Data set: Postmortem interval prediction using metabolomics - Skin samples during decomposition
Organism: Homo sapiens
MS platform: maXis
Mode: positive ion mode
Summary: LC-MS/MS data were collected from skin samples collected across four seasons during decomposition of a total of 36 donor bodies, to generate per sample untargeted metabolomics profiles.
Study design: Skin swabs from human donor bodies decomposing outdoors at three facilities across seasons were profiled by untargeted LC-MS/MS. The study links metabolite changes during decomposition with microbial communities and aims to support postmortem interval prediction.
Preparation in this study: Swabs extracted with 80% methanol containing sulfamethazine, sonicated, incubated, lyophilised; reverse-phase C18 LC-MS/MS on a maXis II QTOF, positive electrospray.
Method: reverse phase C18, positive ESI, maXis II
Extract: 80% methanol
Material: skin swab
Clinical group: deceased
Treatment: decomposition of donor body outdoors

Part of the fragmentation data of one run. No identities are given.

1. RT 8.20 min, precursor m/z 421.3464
mass/charge Intensity
421.348 100
243.212 44
175.139 41
241.204 39
180.990 32
311.128 31
199.030 27
395.325 27
237.026 25
257.242 25
269.225 25
245.236 24
323.264 23
262.171 21
107.082 20
97.099 20
215.170 19
284.210 19
283.196 19
153.122 18
405.354 17
273.206 17
382.205 17
268.157 17
363.169 17
229.192 16
297.241 16
404.316 16
270.228 15
327.272 15
395.220 15
305.255 14
169.055 14
349.164 14
294.107 13
295.298 13

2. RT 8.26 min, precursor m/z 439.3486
mass/charge Intensity
437.340 100
227.151 49
379.310 48
437.309 47
199.033 39
175.158 38
95.041 37
342.246 37
191.178 36
191.099 35
243.121 33
177.159 31
137.122 31
384.276 31
263.276 30
338.307 30
227.173 29
177.124 28
419.326 28
178.148 27
245.213 27
249.164 27
83.080 26
303.236 26
203.177 25
171.048 25
283.237 25
163.077 24
269.177 24
402.381 24
422.278 23
215.152 21
420.297 21
245.190 20
163.107 19
231.146 19

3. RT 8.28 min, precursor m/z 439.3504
mass/charge Intensity
439.349 100
437.332 10
421.333 9
437.292 6
301.214 6
271.200 5
99.053 5
207.176 5
255.209 5
141.117 5
161.140 5
275.145 5
177.082 5
229.200 5
259.207 5
301.272 5
437.148 4
275.221 4
261.233 4
377.283 4
436.328 4
123.080 4
401.357 4
107.089 4
111.069 4
165.069 4
189.120 4
167.048 4
93.072 4
128.035 4
139.081 4
205.193 4
250.081 4
201.166 4
302.185 4
360.279 4

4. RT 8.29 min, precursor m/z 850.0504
mass/charge Intensity
807.983 100
809.030 36
807.910 26
195.165 23
115.075 23
245.943 22
449.344 22
224.139 21
339.328 21
405.328 20
796.545 19
847.540 19
219.983 19
339.913 18
505.306 18
675.897 18
207.097 17
375.286 17
595.296 16
275.055 16
833.408 16
850.046 16
271.252 16
285.172 16
428.341 15
317.181 15
256.970 15
258.968 15
275.192 14
337.174 14
698.567 14
583.295 13
291.225 13
299.931 13
321.244 13
380.315 13

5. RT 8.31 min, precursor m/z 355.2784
mass/charge Intensity
355.280 100
331.303 14
353.271 14
135.112 12
273.879 10
293.294 10
95.087 9
169.160 8

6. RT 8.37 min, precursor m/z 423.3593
mass/charge Intensity
180.990 100
121.101 90
201.166 77
107.080 73
407.355 54
368.186 53
205.159 51
149.118 48
218.169 47
174.109 44
191.184 44
135.118 43
84.046 41
192.166 41
421.332 41
219.168 38
367.182 38
204.160 36
91.057 34
181.986 34
230.168 34
271.233 34
271.312 34
201.097 33
203.120 33
257.213 33
175.139 33
189.104 32
199.112 32
205.183 32
267.158 32
171.004 30
147.079 30
163.126 30
175.108 29
272.244 29

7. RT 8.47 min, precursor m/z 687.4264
mass/charge Intensity
297.024 100
315.034 60
481.201 31
313.020 29
425.145 28
221.009 27
295.017 26
613.334 24
249.011 23
298.034 22
225.039 21
383.212 20
483.191 20
483.229 19
223.030 19
371.085 18
427.171 18
484.224 18
250.011 17
557.279 17
175.131 17
614.361 16
228.128 15
115.078 14
402.231 14
685.449 14
175.108 12
179.035 12
403.230 12
426.107 12
207.027 12
305.071 12
291.222 12
284.996 11
612.362 11
250.999 11

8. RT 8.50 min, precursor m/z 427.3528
mass/charge Intensity
427.348 100
269.183 24
425.354 24
411.366 23
313.217 16
425.379 16
330.276 15
229.145 15
191.137 13
385.990 13
217.127 12
177.136 12
213.185 11
217.162 11
368.350 11
404.312 11
175.092 11
341.130 11
424.478 11
165.132 10
301.215 10
284.250 10
271.231 10
215.154 9
380.436 9
413.245 9
245.162 8
388.269 8
385.287 8
275.234 8
295.302 8
247.230 7
339.272 7
294.727 5
249.161 4

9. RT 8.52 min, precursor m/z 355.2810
mass/charge Intensity
355.285 100
297.284 18
353.260 17
283.245 15
353.315 12
195.128 12
222.061 10
319.337 10
179.789 6

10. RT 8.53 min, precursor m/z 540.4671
mass/charge Intensity
540.467 100
282.275 21
94.061 15
249.186 14
523.444 14
156.079 12
255.113 11
380.372 11
275.271 11
538.504 10
279.242 10
349.347 10
537.391 10
325.198 9
537.290 9
423.301 9
173.956 9
507.391 9
340.266 8
537.516 8
138.075 8
243.114 8
283.278 8
525.379 7
218.172 7
235.045 7
522.446 7
129.110 6
167.133 6
371.099 6
498.349 6
174.121 6
368.271 6
374.312 6
522.413 5
305.154 4

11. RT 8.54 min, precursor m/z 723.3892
mass/charge Intensity
723.382 100
721.470 23
721.531 21
720.478 18
721.394 18
685.427 18
667.314 16
309.255 15
377.182 15
611.209 14
240.167 14
165.131 13
285.251 13
347.212 13
667.422 12
93.034 12
397.261 12
305.256 12
611.275 12
431.242 11
465.163 11
547.411 11
577.664 11
663.407 11
427.200 11
248.122 10
265.201 10
621.315 10
325.200 10
293.071 10
117.086 9
209.092 9
337.103 9
338.060 9
363.135 9
367.129 9

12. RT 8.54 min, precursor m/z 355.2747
mass/charge Intensity
353.291 100
268.258 79
255.080 74
353.257 72
324.276 69
240.071 67
97.070 65
125.127 54
222.035 54
321.330 51
273.098 50
243.185 33
211.195 28
301.754 26
276.137 25
326.213 25
339.371 25
233.266 15

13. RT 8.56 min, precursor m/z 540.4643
mass/charge Intensity
540.462 100
282.283 27
309.227 26
300.296 24
139.110 23
95.052 22
537.552 21
174.109 21
181.162 21
156.101 18
522.426 18
523.482 17
241.183 16
349.246 16
524.444 16
156.072 15
282.261 15
431.240 15
341.416 15
261.133 15
384.319 15
379.342 14
371.221 14
196.107 14
422.390 14
493.411 14
283.268 11
350.274 11
191.090 11
346.207 11
537.446 11
523.444 10
245.080 10
450.190 10
493.362 10
499.370 10

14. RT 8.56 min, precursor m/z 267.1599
mass/charge Intensity
249.135 100
239.213 61
265.141 61
265.170 59
127.884 25
143.976 25

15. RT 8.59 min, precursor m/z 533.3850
mass/charge Intensity
533.388 100
531.398 10
419.326 4
282.279 4
261.098 4
249.174 4
219.186 4
252.127 3
531.254 3
249.101 3
267.231 3
349.021 2
233.084 2
337.314 2
531.438 2
341.268 2
325.196 2
517.486 2
365.135 2
531.346 2
405.333 2
247.072 2
457.255 2
478.407 2
132.868 1
465.196 1
110.058 1

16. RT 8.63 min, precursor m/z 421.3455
mass/charge Intensity
180.990 100
311.125 78
367.189 71
203.186 67
160.124 65
403.355 64
297.244 62
191.177 61
109.091 60
243.179 60
183.120 59
151.152 58
217.163 56
251.200 51
95.075 50
257.188 50
403.289 48
175.147 46
405.349 46
216.187 45
237.060 45
137.057 44
143.076 44
165.130 44
253.225 42
193.149 41
231.208 40
337.074 37
241.144 36
214.141 31
404.336 29
374.141 29
231.178 26
275.724 16
402.353 16
204.108 12

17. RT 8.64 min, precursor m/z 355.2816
mass/charge Intensity
355.280 100
338.344 23
257.792 17
221.206 16
353.281 16
301.303 15
193.201 15
313.321 14
353.226 13
353.315 13
163.080 11
227.028 10
339.320 10
279.068 5

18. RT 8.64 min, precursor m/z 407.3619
mass/charge Intensity
203.172 100
269.223 95
123.117 80
256.215 73
243.123 72
204.181 70
95.089 68
391.329 67
297.262 65
109.095 60
217.197 54
300.281 53
189.138 52
97.103 48
121.106 47
277.287 45
405.182 45
149.128 42
352.350 42
405.302 39
217.176 37
389.332 33
107.081 31
405.344 26
392.249 17

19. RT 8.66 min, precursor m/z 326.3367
mass/charge Intensity
326.340 100
243.169 5
291.186 4
269.121 3
88.078 3
100.094 3
116.110 3
268.157 2
279.915 2
249.250 2
186.180 1
298.007 1
171.831 1

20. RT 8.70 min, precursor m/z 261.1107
mass/charge Intensity
261.113 100
107.148 4

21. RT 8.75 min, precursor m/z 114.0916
mass/charge Intensity
114.092 100
89.952 10

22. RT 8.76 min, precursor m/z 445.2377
mass/charge Intensity
445.233 100
443.336 73
389.185 72
443.279 59
333.095 41
425.440 41
213.127 36
302.289 35
371.189 35
345.170 33
287.110 32
160.117 31
239.124 31
425.215 30
93.073 29
407.305 26
365.342 25
355.205 24
393.345 23
337.312 23
428.369 23
397.331 21
287.086 21
429.385 21
359.006 20
317.201 18
430.382 18
213.100 18
207.131 16
177.036 15
403.357 13
411.397 13
413.062 12
103.134 11
386.877 11
175.887 10

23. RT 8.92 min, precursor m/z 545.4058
mass/charge Intensity
261.146 100
337.104 36
528.447 33
261.093 20
260.238 19
221.122 19
261.075 18
283.206 18
479.367 18
542.432 16
209.117 15
235.168 15
377.296 14
291.214 13
177.134 12
543.432 12
331.269 11
261.223 11
279.174 9
87.018 7
262.113 7
381.378 6
410.976 6
488.416 6
498.139 6
259.118 5
351.325 5

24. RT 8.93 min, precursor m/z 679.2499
mass/charge Intensity
340.357 100
365.136 45
341.363 26
337.099 14
366.143 10
663.458 9
338.106 8
677.466 8
337.066 7
163.077 5
663.379 4
608.333 4
367.163 4
215.150 4
337.031 4
365.026 3
117.071 3
147.106 3
677.524 3
495.271 3
327.068 3
338.337 3
97.096 3
607.376 3
325.266 3
495.205 3
195.123 3
251.050 3
177.166 3
83.061 3
199.129 3
551.314 2
177.113 2
311.231 2
186.179 2
401.195 2

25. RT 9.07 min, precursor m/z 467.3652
mass/charge Intensity
467.366 100
183.086 14
161.128 12
447.304 11
155.111 11
244.231 10
427.269 9
354.293 9
387.388 8
194.167 8
265.189 8
393.344 8
449.301 7
177.121 7
195.146 7
314.249 6
465.419 6
465.361 6
465.387 6
448.272 6
448.360 5
465.858 5
199.121 5
394.934 4
435.276 4
447.430 4
133.079 4
242.201 4
341.176 4
405.407 4
284.296 4
262.208 3
393.274 3
391.753 2

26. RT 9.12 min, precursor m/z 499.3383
mass/charge Intensity
499.343 100
497.363 11
225.222 10
284.197 8
123.073 8
144.111 7
497.409 7
261.091 7
287.226 7
173.005 6
480.367 6
496.331 6
366.319 6
489.124 5
255.130 4
363.177 4
425.382 4
496.417 4
443.414 4
497.282 3
496.375 3
228.890 2
449.145 2

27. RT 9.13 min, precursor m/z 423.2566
mass/charge Intensity
180.989 100
367.179 42
293.111 37
153.005 35
167.141 24
97.064 21
421.248 21
421.348 20
195.183 19
237.033 19
193.198 18
341.281 18
255.067 17
337.309 17
95.086 15
217.202 15
403.215 15
383.247 15
245.202 15
281.214 13
188.122 13
199.003 13
240.150 13
162.978 13
297.277 13
349.186 12
182.000 12
349.153 12
405.358 12
423.262 12
407.354 12
153.991 11
311.180 11
293.065 10
152.988 10
311.119 10

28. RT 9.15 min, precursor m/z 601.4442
mass/charge Intensity
411.359 100
317.172 28
412.364 25
601.438 21
318.167 14
413.364 11
181.082 6
291.127 6
365.115 5
178.127 5
599.438 5
182.128 5
294.200 5
295.193 5
438.336 5
173.127 5
303.235 5
412.220 4
221.228 4
411.282 4
226.126 4
221.183 4
411.214 4
269.246 4
316.153 4
296.195 4
253.191 4
271.203 4
598.453 4
545.494 4
345.187 4
412.317 4
217.126 3
109.098 3
366.137 3
582.310 3

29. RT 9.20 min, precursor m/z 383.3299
mass/charge Intensity
383.330 100
95.081 15
163.106 15
209.198 14
365.335 12
247.245 11
161.095 10
363.243 10
136.122 10
257.128 10
271.237 10
201.138 9
357.356 9
338.107 9
187.148 9
261.262 9
328.156 8
97.091 8
239.183 7
241.153 7
341.294 7
312.223 6
175.099 4
287.922 4
100.868 3
215.141 3

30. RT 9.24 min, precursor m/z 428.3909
mass/charge Intensity
109.105 100
215.177 72
428.393 56
161.132 46
219.213 46
193.161 46
409.388 45
196.160 42
111.114 41
151.117 39
163.065 38
179.153 37
410.352 37
88.075 35
426.383 33
173.136 33
189.137 32
218.181 32
107.085 30
145.114 28
233.226 28
187.100 28
182.993 27
205.194 27
245.242 27
283.217 27
179.137 27
249.146 27
191.089 26
97.106 24
161.105 24
123.111 24
287.280 24
160.115 23
199.139 23
193.194 23

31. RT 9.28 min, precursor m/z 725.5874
mass/charge Intensity
725.594 100
723.570 50
384.137 6
262.254 5
295.234 4
327.192 4
704.523 4
284.249 4
383.374 4
323.295 4
159.122 4
424.331 4
506.300 4
561.364 4
272.266 4
345.258 4
470.354 4
664.487 4
217.188 3
349.189 3
261.238 3
663.451 3
707.516 3
205.135 3
706.545 3
414.257 3
331.213 3
292.218 3
173.133 3
280.236 3
443.248 3
175.144 3
346.196 3
449.254 3
546.344 3
687.418 3

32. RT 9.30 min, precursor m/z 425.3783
mass/charge Intensity
180.992 100
189.165 48
349.146 40
423.391 34
198.999 33
245.227 31
232.213 30
258.207 30
181.995 27
187.145 25
293.110 25
259.195 25
273.250 25
201.157 23
221.184 22
197.121 21
408.361 21
237.059 19
287.161 19
237.039 19
97.069 19
111.078 19
109.093 18
162.982 18
227.144 18
175.065 17
271.235 17
125.074 17
219.207 17
284.259 17
163.153 16
311.123 16
423.171 16
291.249 15
297.264 14
365.148 14

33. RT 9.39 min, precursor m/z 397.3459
mass/charge Intensity
395.358 100
337.092 70
261.251 53
241.200 49
161.140 42
328.263 37
229.159 35
93.069 32
123.119 32
378.212 32
163.077 32
254.260 31
327.303 31
290.299 29
97.105 29
161.070 28
195.032 28
163.141 27
105.938 26
161.094 26
251.104 26
163.112 25
176.111 24
261.273 24
338.312 24
169.095 23
262.249 23
301.294 23
395.317 23
395.279 21
130.946 21
177.141 20
177.171 20
162.107 19
349.182 19
109.104 18

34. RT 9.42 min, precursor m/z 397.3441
mass/charge Intensity
397.342 100
395.362 89
213.148 38
301.281 29
261.106 28
173.123 25
231.149 25
189.164 24
262.274 24
161.095 23
199.139 21
341.287 21
318.230 19
255.209 18
315.190 18
328.316 16
395.263 16
338.343 16
275.273 14
136.156 10

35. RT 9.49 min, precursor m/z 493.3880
mass/charge Intensity
381.259 100
382.284 69
175.113 45
318.785 45
172.860 43
295.119 41
381.804 40
381.174 38
95.053 36
275.273 36
491.408 36
307.166 35
269.130 32
382.225 31
491.251 31
217.047 29
491.794 29
489.781 27
246.824 27
221.119 26
336.774 26
488.782 25
245.155 19
334.790 19
308.811 19
487.819 18
217.908 17
488.163 15
319.656 14
342.773 12
350.031 12
352.085 12
491.322 10
277.338 9

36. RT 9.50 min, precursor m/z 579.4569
mass/charge Intensity
579.455 100
281.244 39
299.252 28
577.483 22
576.470 22
563.497 19
299.224 15
321.233 10
155.142 10
253.253 10
561.331 10
180.999 9
451.376 9
576.419 9
325.216 8
245.151 8
263.269 8
563.447 8
151.114 8
245.192 8
339.116 8
366.136 7
265.220 7
282.252 7
281.192 7
179.126 7
438.340 7
245.234 6
535.482 6
564.424 6
263.236 6
561.394 6
405.387 6
93.071 6
263.048 6
283.261 5

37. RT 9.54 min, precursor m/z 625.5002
mass/charge Intensity
625.507 100
623.492 16
622.013 10
623.036 7
177.126 7
167.114 7
95.070 7
623.534 7
411.329 5
323.257 5
341.295 5
205.172 5
263.176 5
283.164 5
281.146 5
296.143 5
412.364 5
111.894 4
121.056 4
411.353 4
615.276 4
350.277 4
466.380 4
315.226 4
281.238 4
622.501 4
445.367 3
588.535 3
410.329 3
395.361 3
337.235 3
279.280 3
325.237 3
546.346 3
453.300 3
623.182 2

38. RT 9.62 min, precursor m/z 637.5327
mass/charge Intensity
635.524 100
635.463 77
309.267 46
161.106 42
247.244 42
355.264 39
284.245 35
269.194 33
95.054 32
634.483 32
217.111 32
327.218 31
433.397 30
137.101 30
233.153 30
438.337 30
199.152 28
281.231 27
281.258 27
370.344 27
175.140 26
635.983 26
191.119 25
618.581 25
368.243 25
325.183 23
426.487 23
635.862 23
259.821 22
277.207 22
616.334 22
384.286 21
599.449 21
619.607 21
367.261 20
321.134 19

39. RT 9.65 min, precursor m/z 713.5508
mass/charge Intensity
713.549 100
711.564 8
256.211 4
600.437 4
425.335 4
711.634 4
710.572 4
401.220 4
505.331 4
421.300 3
549.388 3
400.328 3
233.161 3
295.190 3
429.261 3
117.096 3
283.253 3
710.471 3
355.221 3
526.209 3
330.220 3
653.518 3
371.234 3
582.440 3
328.156 3
694.582 3
697.551 3
222.188 3
280.201 3
291.199 3
347.195 3
300.282 2
676.601 2
348.410 2
407.357 2
490.253 2

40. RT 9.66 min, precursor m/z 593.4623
mass/charge Intensity
593.470 100
591.448 11
591.497 11
283.244 10
249.188 9
477.399 9
195.115 8
260.211 7
574.558 7
317.095 6
355.348 6
409.308 6
275.194 6
402.322 6
581.481 6
283.130 5
237.142 5
229.059 5
195.094 5
209.112 4
244.249 4
591.553 3
132.948 3
464.381 3
352.957 3
407.894 3
452.364 3
573.161 3
590.512 3
